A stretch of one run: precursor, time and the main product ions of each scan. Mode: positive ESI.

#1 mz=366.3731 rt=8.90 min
{79.0530, 6},
{87.0432, 6},
{97.0670, 7},
{97.0975, 13},
{107.0877, 6},
{123.1157, 7},
{125.1294, 6},
{133.0796, 5},
{144.1385, 8},
{145.0872, 8},
{149.1272, 9},
{154.1596, 10},
{201.2104, 5},
{241.2256, 6},
{248.2414, 7},
{256.2541, 6},
{257.2692, 5},
{268.2607, 6},
{276.2771, 8},
{308.2389, 5},
{321.1854, 5},
{331.3440, 5},
{332.3336, 6},
{349.3478, 17},
{364.3368, 7},
{366.3769, 100}

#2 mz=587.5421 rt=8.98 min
{87.0409, 16},
{95.0785, 10},
{98.9829, 10},
{101.0944, 11},
{124.0110, 18},
{149.1328, 11},
{154.1201, 10},
{161.1327, 8},
{171.1171, 9},
{175.1317, 12},
{199.1817, 16},
{211.1443, 10},
{218.1380, 11},
{241.1544, 9},
{251.1597, 10},
{266.2869, 9},
{271.1822, 10},
{274.1696, 13},
{285.2934, 9},
{304.2736, 9},
{311.2942, 10},
{348.2560, 20},
{348.2902, 11},
{352.2427, 8},
{356.2689, 10},
{366.2705, 27},
{426.3994, 9},
{524.4850, 9},
{531.2617, 14},
{531.4912, 12},
{568.5244, 9},
{571.2072, 17},
{573.4444, 9},
{584.4507, 9},
{584.5676, 10},
{587.5483, 100}

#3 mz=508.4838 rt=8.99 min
{89.0596, 40},
{98.9835, 33},
{100.9868, 40},
{142.0306, 35},
{166.1217, 38},
{169.1242, 35},
{171.1196, 36},
{195.1228, 71},
{224.2383, 71},
{227.1987, 100},
{236.2256, 33},
{236.2423, 49},
{237.2274, 46},
{255.2490, 73},
{257.2239, 38},
{264.2610, 67},
{271.2338, 40},
{274.2691, 54},
{282.2760, 48},
{283.2371, 44},
{339.1962, 67},
{347.1734, 33},
{369.3480, 33},
{387.0223, 35},
{416.7707, 43},
{435.3571, 60},
{449.3715, 36},
{453.2430, 33},
{478.4707, 36},
{485.2919, 52},
{492.5778, 33},
{505.2800, 30},
{505.3189, 30},
{505.4415, 81},
{506.3230, 60},
{506.5289, 52}

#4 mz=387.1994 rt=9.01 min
{97.1024, 9},
{127.1132, 6},
{135.1230, 9},
{168.0787, 9},
{201.1643, 13},
{203.1444, 6},
{223.0609, 15},
{259.1136, 7},
{283.1542, 10},
{296.3295, 5},
{300.0261, 8},
{339.3419, 9},
{339.3679, 9},
{340.3399, 8},
{341.1335, 5},
{341.1893, 8},
{385.2568, 19},
{385.3623, 16},
{387.2017, 100}

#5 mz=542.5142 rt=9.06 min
{87.0449, 19},
{117.0754, 8},
{149.8585, 9},
{188.0925, 7},
{200.1256, 7},
{212.2428, 8},
{218.8701, 6},
{228.1650, 8},
{252.2703, 14},
{253.2770, 6},
{255.2207, 6},
{256.2648, 18},
{266.2808, 6},
{268.2670, 6},
{270.2772, 21},
{271.2830, 6},
{282.2762, 10},
{283.2812, 12},
{286.2705, 8},
{287.6932, 8},
{299.3082, 6},
{309.2201, 6},
{312.2913, 6},
{483.2890, 7},
{494.9519, 8},
{506.4848, 11},
{522.5193, 8},
{523.4689, 34},
{523.5319, 9},
{524.5071, 69},
{525.5063, 20},
{539.5247, 12},
{540.4399, 10},
{540.4933, 14},
{540.5314, 36},
{542.5176, 100}

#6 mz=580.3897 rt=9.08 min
{86.0615, 10},
{95.0857, 9},
{137.0889, 9},
{141.1652, 8},
{175.1266, 10},
{198.1233, 9},
{213.1136, 10},
{215.1499, 9},
{216.1491, 11},
{224.0683, 8},
{228.2186, 15},
{238.1664, 9},
{248.8354, 10},
{254.9918, 8},
{255.2326, 14},
{256.2315, 16},
{261.9925, 13},
{280.2657, 10},
{282.2735, 13},
{299.3206, 23},
{300.3020, 9},
{302.1962, 11},
{305.2426, 8},
{325.2884, 18},
{371.2411, 12},
{535.5181, 13},
{552.5179, 13},
{559.4543, 12},
{563.9559, 8},
{564.5722, 9},
{566.5975, 8},
{577.4624, 11},
{577.5196, 18},
{578.4306, 19},
{578.5193, 28},
{580.3843, 100}

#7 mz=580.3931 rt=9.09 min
{81.0315, 13},
{85.0972, 11},
{99.0782, 7},
{117.0937, 11},
{133.1001, 8},
{155.1060, 8},
{161.1427, 9},
{186.1246, 12},
{190.1334, 11},
{215.1427, 8},
{221.1487, 11},
{226.8786, 7},
{227.1992, 16},
{243.1561, 9},
{244.1600, 8},
{255.2294, 7},
{256.2374, 9},
{273.1918, 9},
{282.2918, 8},
{283.2693, 10},
{289.1946, 7},
{295.2272, 6},
{297.3059, 6},
{313.1959, 13},
{323.3240, 8},
{561.4840, 9},
{577.5150, 39},
{577.8984, 8},
{578.4993, 12},
{578.5476, 7},
{580.3886, 100}

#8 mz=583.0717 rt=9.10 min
{81.0301, 6},
{103.0366, 6},
{117.0909, 18},
{135.1217, 7},
{175.1344, 6},
{186.1353, 11},
{190.0369, 9},
{210.1328, 8},
{215.1443, 7},
{221.1457, 7},
{224.1705, 7},
{228.8205, 11},
{241.0972, 7},
{255.2332, 8},
{282.2801, 11},
{283.2773, 10},
{295.2687, 6},
{296.3003, 6},
{309.2374, 6},
{310.3135, 6},
{324.2916, 8},
{334.9354, 7},
{358.1768, 6},
{387.3222, 9},
{414.0130, 6},
{447.3012, 7},
{537.4240, 10},
{573.4054, 6},
{579.9080, 10},
{580.3854, 100},
{580.5421, 6},
{580.8368, 8},
{580.8865, 92},
{581.3839, 40}

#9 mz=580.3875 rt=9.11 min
{87.0394, 6},
{99.0813, 9},
{117.0905, 12},
{177.1223, 6},
{200.1701, 6},
{215.1411, 6},
{227.2048, 16},
{240.9844, 6},
{255.2283, 13},
{282.2871, 8},
{283.2717, 7},
{297.2897, 6},
{305.8680, 6},
{310.3096, 8},
{311.3022, 6},
{312.3351, 6},
{313.2820, 6},
{324.2920, 5},
{325.0827, 5},
{325.2829, 5},
{331.2233, 5},
{338.2983, 5},
{431.2816, 5},
{431.3575, 6},
{501.3867, 6},
{561.4783, 5},
{577.3806, 7},
{577.5179, 33},
{577.9025, 6},
{578.3972, 7},
{578.5152, 17},
{580.3882, 100}

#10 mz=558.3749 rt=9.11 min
{88.0417, 7},
{89.0580, 7},
{123.0726, 7},
{124.0853, 100},
{125.0923, 7},
{139.1049, 7},
{147.1151, 6},
{152.8065, 9},
{177.0786, 6},
{178.1346, 6},
{209.1361, 6},
{216.1833, 9},
{217.1197, 6},
{227.1309, 6},
{227.2021, 10},
{228.2011, 7},
{233.2339, 6},
{255.2292, 11},
{257.1854, 6},
{277.2241, 8},
{299.2640, 7},
{309.1412, 8},
{313.2677, 6},
{374.0901, 6},
{447.2581, 8},
{523.4403, 8},
{537.5195, 6},
{541.4653, 6},
{543.5886, 7},
{555.4379, 11},
{555.5339, 10},
{556.3677, 20},
{556.4005, 10},
{556.5223, 12},
{556.8278, 7},
{558.3758, 47}

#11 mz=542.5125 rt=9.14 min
{83.0843, 8},
{86.0237, 8},
{87.0415, 20},
{109.1052, 10},
{142.0255, 7},
{145.0833, 7},
{193.0690, 9},
{203.1582, 8},
{229.0268, 10},
{240.2652, 14},
{252.2659, 29},
{256.2565, 9},
{270.2778, 45},
{271.2824, 15},
{282.2935, 8},
{284.2868, 11},
{290.3416, 12},
{293.0573, 7},
{301.2519, 8},
{301.2704, 8},
{403.2525, 11},
{409.6923, 7},
{476.4969, 7},
{488.4842, 7},
{495.5058, 7},
{506.4820, 21},
{513.3872, 8},
{522.5287, 13},
{524.5058, 64},
{525.5156, 16},
{539.4636, 11},
{539.5345, 7},
{539.5787, 8},
{540.4750, 11},
{540.5369, 22},
{542.5076, 100}

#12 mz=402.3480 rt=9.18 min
{81.0693, 3},
{93.0728, 2},
{113.1309, 3},
{133.9827, 2},
{136.0513, 10},
{137.0595, 19},
{138.0650, 2},
{144.0589, 3},
{149.0571, 5},
{150.0727, 4},
{150.0941, 3},
{151.0725, 2},
{163.0715, 4},
{177.0913, 24},
{178.0904, 3},
{187.1244, 5},
{189.0849, 2},
{191.0879, 2},
{192.0963, 3},
{193.1174, 3},
{205.1613, 2},
{285.1364, 2},
{290.2195, 2},
{300.1653, 2},
{313.3828, 2},
{395.8951, 2},
{400.2371, 6},
{400.3054, 8},
{400.3711, 3},
{402.3476, 100}

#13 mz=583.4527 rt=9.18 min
{83.0849, 3},
{89.0587, 3},
{117.0860, 4},
{133.0691, 3},
{171.1381, 4},
{173.1333, 4},
{175.0917, 2},
{175.1319, 5},
{186.1275, 6},
{195.0206, 2},
{233.1781, 4},
{237.2240, 3},
{275.1917, 3},
{279.2343, 3},
{281.2479, 3},
{281.2959, 3},
{282.2827, 4},
{283.2967, 3},
{298.3133, 3},
{302.2133, 5},
{312.2494, 3},
{313.2802, 10},
{314.2534, 3},
{324.3037, 2},
{420.2822, 3},
{425.8450, 4},
{447.3024, 3},
{538.3212, 3},
{562.5873, 2},
{566.4979, 3},
{575.2135, 4},
{580.3927, 6},
{580.8929, 7},
{581.2603, 3},
{581.4403, 100},
{583.4520, 37}

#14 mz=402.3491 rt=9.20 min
{113.1307, 9},
{131.0825, 5},
{135.0422, 8},
{136.0537, 20},
{136.1101, 8},
{137.0599, 28},
{138.0691, 17},
{150.0695, 8},
{177.0923, 44},
{178.0901, 5},
{205.1198, 8},
{227.1996, 9},
{249.1640, 7},
{291.2278, 7},
{356.2046, 9},
{360.2975, 6},
{383.3556, 11},
{384.3340, 5},
{400.1325, 5},
{400.2567, 6},
{400.3048, 12},
{402.3490, 100}

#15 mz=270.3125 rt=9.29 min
{135.1178, 6},
{270.3153, 100}

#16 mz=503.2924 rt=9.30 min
{117.9597, 41},
{119.0817, 60},
{149.0416, 33},
{161.1327, 29},
{187.1391, 29},
{210.1372, 50},
{244.2141, 36},
{284.3285, 36},
{326.2291, 33},
{341.2021, 33},
{353.2274, 50},
{357.2396, 83},
{376.1074, 28},
{399.2475, 55},
{400.2400, 47},
{411.2657, 29},
{425.3977, 47},
{457.2838, 100},
{500.3738, 52},
{501.3369, 38},
{501.3996, 48}

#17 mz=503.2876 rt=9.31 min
{121.0529, 6},
{166.0282, 8},
{175.1338, 6},
{180.1776, 7},
{294.3145, 6},
{399.2345, 7},
{412.0614, 7},
{482.3187, 6},
{486.3619, 5},
{500.4276, 13},
{500.4585, 10},
{501.3387, 20},
{501.4305, 13},
{501.7338, 8},
{503.2903, 100}

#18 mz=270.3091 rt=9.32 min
{86.1042, 100},
{158.1494, 92},
{166.1063, 100},
{168.1089, 96}

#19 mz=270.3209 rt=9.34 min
{85.1038, 7},
{110.1039, 7},
{139.1457, 4},
{165.0722, 3},
{199.1730, 3},
{230.1300, 4},
{270.3171, 100}

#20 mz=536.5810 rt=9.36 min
{87.0434, 14},
{97.0991, 7},
{99.0797, 9},
{101.0721, 11},
{117.0950, 20},
{165.1729, 11},
{209.1908, 10},
{214.0920, 8},
{214.2202, 11},
{225.0394, 13},
{236.2460, 6},
{262.1734, 9},
{264.2681, 8},
{268.2725, 8},
{281.3005, 20},
{282.2821, 91},
{283.2753, 21},
{284.2913, 16},
{298.3163, 9},
{299.3071, 36},
{309.8226, 9},
{312.2543, 6},
{322.8578, 15},
{367.0885, 9},
{419.2408, 7},
{447.1032, 10},
{477.3065, 10},
{488.5487, 11},
{509.3890, 8},
{519.5356, 12},
{532.3523, 9},
{533.3871, 8},
{533.4861, 6},
{534.3494, 11},
{534.5493, 7},
{536.5756, 100}

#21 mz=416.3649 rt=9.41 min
{83.0840, 3},
{108.0568, 3},
{120.0937, 2},
{123.0789, 3},
{124.0830, 2},
{127.0339, 3},
{128.0592, 3},
{129.0613, 2},
{150.0672, 30},
{151.0760, 74},
{152.0785, 15},
{153.0850, 7},
{158.0787, 4},
{159.0807, 2},
{160.1224, 3},
{163.0766, 8},
{165.0869, 6},
{173.0815, 2},
{177.0880, 3},
{190.1029, 3},
{191.1081, 8},
{205.1200, 4},
{206.1240, 3},
{221.1519, 3},
{262.1989, 3},
{327.1858, 3},
{339.3029, 2},
{345.2816, 3},
{348.2622, 2},
{368.3960, 3},
{371.2389, 3},
{373.3144, 2},
{399.2200, 3},
{414.2999, 5},
{414.3391, 8},
{416.3668, 100}

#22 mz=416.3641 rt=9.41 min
{122.0773, 1},
{123.0817, 4},
{127.1522, 1},
{131.0860, 1},
{135.0796, 1},
{150.0682, 7},
{151.0755, 55},
{152.0778, 4},
{165.0902, 2},
{173.0952, 2},
{177.0906, 4},
{177.1696, 2},
{191.1069, 13},
{192.1138, 1},
{205.1253, 3},
{214.1371, 1},
{219.1422, 2},
{256.8705, 1},
{359.3147, 1},
{414.3205, 1},
{416.3643, 100}

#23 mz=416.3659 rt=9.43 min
{119.0829, 3},
{123.0814, 10},
{135.0805, 2},
{138.0666, 3},
{150.0658, 4},
{151.0752, 94},
{152.0771, 12},
{161.0967, 2},
{164.0847, 2},
{177.0915, 11},
{190.9930, 2},
{191.1069, 15},
{192.1049, 3},
{205.1207, 5},
{416.3638, 100}

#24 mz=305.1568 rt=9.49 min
{137.0464, 6},
{178.1131, 5},
{241.1424, 5},
{264.0420, 4},
{305.1598, 100}

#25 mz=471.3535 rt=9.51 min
{98.9825, 48},
{138.0889, 49},
{171.1359, 100},
{227.2060, 44},
{259.1693, 41},
{316.2751, 52},
{415.9388, 38},
{456.3644, 33},
{468.3085, 49},
{468.5516, 57},
{469.2506, 33},
{469.3766, 48}

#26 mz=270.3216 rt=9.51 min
{97.1002, 100},
{148.0858, 74},
{158.0648, 77},
{252.1931, 97}

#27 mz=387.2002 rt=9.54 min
{105.0469, 6},
{130.0501, 7},
{170.1561, 4},
{313.3318, 4},
{329.0023, 6},
{339.3435, 6},
{340.3580, 5},
{341.1898, 13},
{368.3858, 5},
{371.2320, 7},
{385.1887, 8},
{385.2535, 38},
{387.1983, 100}

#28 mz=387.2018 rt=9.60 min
{93.0717, 4},
{225.0463, 5},
{236.1161, 7},
{295.1866, 6},
{314.2484, 4},
{339.3446, 5},
{341.1840, 7},
{371.2394, 4},
{385.2554, 38},
{385.2972, 23},
{387.1968, 100}

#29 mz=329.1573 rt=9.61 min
{139.0073, 8},
{149.0608, 9},
{224.2110, 6},
{281.2141, 6},
{283.1517, 9},
{329.1543, 100}

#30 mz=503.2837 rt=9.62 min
{117.0854, 4},
{170.0553, 6},
{170.0699, 9},
{174.1327, 7},
{185.0760, 8},
{185.1287, 6},
{186.0928, 5},
{201.1256, 9},
{222.2223, 7},
{268.3092, 10},
{320.1113, 8},
{324.3241, 7},
{341.1834, 6},
{399.2270, 5},
{457.2706, 13},
{458.2423, 9},
{500.4402, 5},
{501.2392, 5},
{501.3255, 11},
{501.3687, 26},
{501.4363, 6},
{503.2860, 100}

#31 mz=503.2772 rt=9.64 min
{83.0850, 5},
{89.0631, 10},
{117.0909, 5},
{119.0817, 5},
{237.1093, 7},
{247.2429, 6},
{248.1612, 6},
{337.9993, 4},
{355.0664, 5},
{355.2390, 7},
{400.3454, 4},
{457.2684, 3},
{458.0005, 4},
{475.0443, 5},
{483.4382, 3},
{486.1145, 4},
{488.3959, 4},
{500.3880, 4},
{501.3382, 35},
{503.2786, 100}

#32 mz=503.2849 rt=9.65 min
{99.0453, 5},
{103.0384, 7},
{161.0605, 4},
{163.0731, 7},
{189.1278, 4},
{216.1807, 8},
{233.1691, 5},
{311.1706, 4},
{360.7549, 4},
{399.2310, 4},
{400.2531, 10},
{442.7959, 6},
{447.2745, 4},
{457.2737, 12},
{459.3431, 6},
{500.2550, 4},
{500.3630, 6},
{500.4038, 5},
{501.3358, 29},
{501.4315, 4},
{503.2800, 100}

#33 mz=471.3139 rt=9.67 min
{83.0860, 37},
{85.1015, 100},
{121.8681, 40},
{164.1521, 28},
{168.1398, 38},
{223.2016, 46},
{225.2665, 40},
{287.1158, 40},
{295.2292, 28},
{297.2034, 29},
{341.2019, 35},
{349.3488, 37},
{355.2563, 40},
{373.3894, 37},
{426.2868, 52},
{431.1968, 32},
{434.4448, 28},
{452.4474, 35},
{467.9078, 28},
{468.4289, 40},
{469.2083, 49},
{469.3434, 34},
{469.3983, 57}

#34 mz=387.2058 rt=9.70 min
{95.0860, 12},
{122.0223, 17},
{149.0446, 13},
{163.1569, 19},
{200.1267, 17},
{230.9842, 13},
{283.1551, 36},
{311.2213, 15},
{341.1927, 11},
{341.2172, 21},
{342.1951, 14},
{371.2341, 9},
{383.7210, 16},
{385.1734, 16},
{385.2630, 100},
{385.3568, 10}

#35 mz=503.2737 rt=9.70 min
{169.0989, 38},
{201.0593, 38},
{211.1507, 31},
{217.8497, 43},
{224.0864, 33},
{353.2281, 43},
{385.1881, 34},
{399.2323, 66},
{400.2304, 31},
{443.2313, 41},
{457.1898, 34},
{457.2823, 100},
{458.3070, 61},
{484.3806, 49},
{501.2675, 41},
{501.3438, 54}

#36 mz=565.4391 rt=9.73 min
{81.0725, 10},
{83.0487, 6},
{85.1018, 7},
{108.0840, 9},
{112.0778, 7},
{119.0086, 7},
{128.0715, 9},
{181.1560, 8},
{185.1772, 7},
{232.1339, 8},
{251.2408, 7},
{270.2770, 6},
{280.2674, 6},
{281.2998, 13},
{282.2782, 65},
{294.2787, 7},
{296.3164, 13},
{309.3343, 13},
{310.3095, 96},
{311.3118, 31},
{326.2719, 60},
{327.3414, 9},
{328.3439, 13},
{344.2842, 14},
{483.0274, 8},
{516.3361, 7},
{547.5507, 7},
{550.4857, 6},
{550.5128, 12},
{552.5390, 14},
{562.3278, 32},
{562.4990, 6},
{562.5576, 9},
{563.3521, 30},
{563.8870, 7},
{565.4454, 100}

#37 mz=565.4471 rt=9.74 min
{132.0712, 7},
{137.1290, 6},
{146.0644, 5},
{168.0946, 8},
{176.1074, 6},
{186.1794, 8},
{188.9077, 4},
{222.1439, 6},
{251.2339, 5},
{266.2757, 4},
{281.2943, 10},
{282.2785, 46},
{299.2905, 6},
{308.2522, 5},
{310.3099, 40},
{311.3150, 6},
{312.3211, 8},
{326.1176, 5},
{326.2744, 16},
{338.3009, 6},
{443.3170, 6},
{458.2842, 4},
{459.2262, 5},
{479.3251, 9},
{502.5074, 5},
{522.5657, 5},
{532.4968, 4},
{546.5196, 5},
{550.4957, 6},
{560.3307, 4},
{562.3263, 27},
{562.3659, 10},
{562.4957, 5},
{563.3442, 5},
{563.3823, 13},
{565.4443, 100}

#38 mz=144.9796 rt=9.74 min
{121.9656, 100},
{123.9610, 6},
{131.9583, 13},
{144.9800, 14}

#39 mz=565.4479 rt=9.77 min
{81.0688, 9},
{111.1142, 6},
{125.1296, 8},
{130.1625, 8},
{132.0883, 7},
{133.0835, 6},
{139.1090, 7},
{175.1368, 9},
{177.1192, 7},
{183.1221, 11},
{205.1526, 8},
{251.2382, 16},
{254.2916, 7},
{264.1591, 12},
{264.2627, 7},
{265.2746, 7},
{281.3103, 10},
{282.2810, 89},
{283.2813, 27},
{284.2974, 13},
{299.3039, 23},
{300.2901, 7},
{309.3166, 6},
{310.3108, 36},
{326.2651, 20},
{344.2788, 7},
{371.1041, 8},
{396.3671, 7},
{444.8518, 8},
{523.0417, 6},
{562.3144, 37},
{562.5179, 10},
{563.3344, 16},
{563.3788, 16},
{563.4550, 8},
{565.4454, 100}

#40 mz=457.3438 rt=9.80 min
{155.0211, 6},
{175.1090, 8},
{267.1001, 8},
{278.1910, 6},
{347.2531, 6},
{353.2415, 9},
{365.2376, 6},
{393.3802, 8},
{397.3939, 4},
{442.4528, 4},
{453.9995, 4},
{454.3384, 12},
{454.4097, 9},
{454.7861, 6},
{455.3417, 4},
{455.4144, 7},
{457.3445, 100}

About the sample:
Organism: Homo sapiens
Instrument: maXis impact HD
Method: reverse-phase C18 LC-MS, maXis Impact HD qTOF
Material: stool (fecal swab)
Extract: 90% ethanol-water
Study: American Gut Phase 1 - Metabolomics
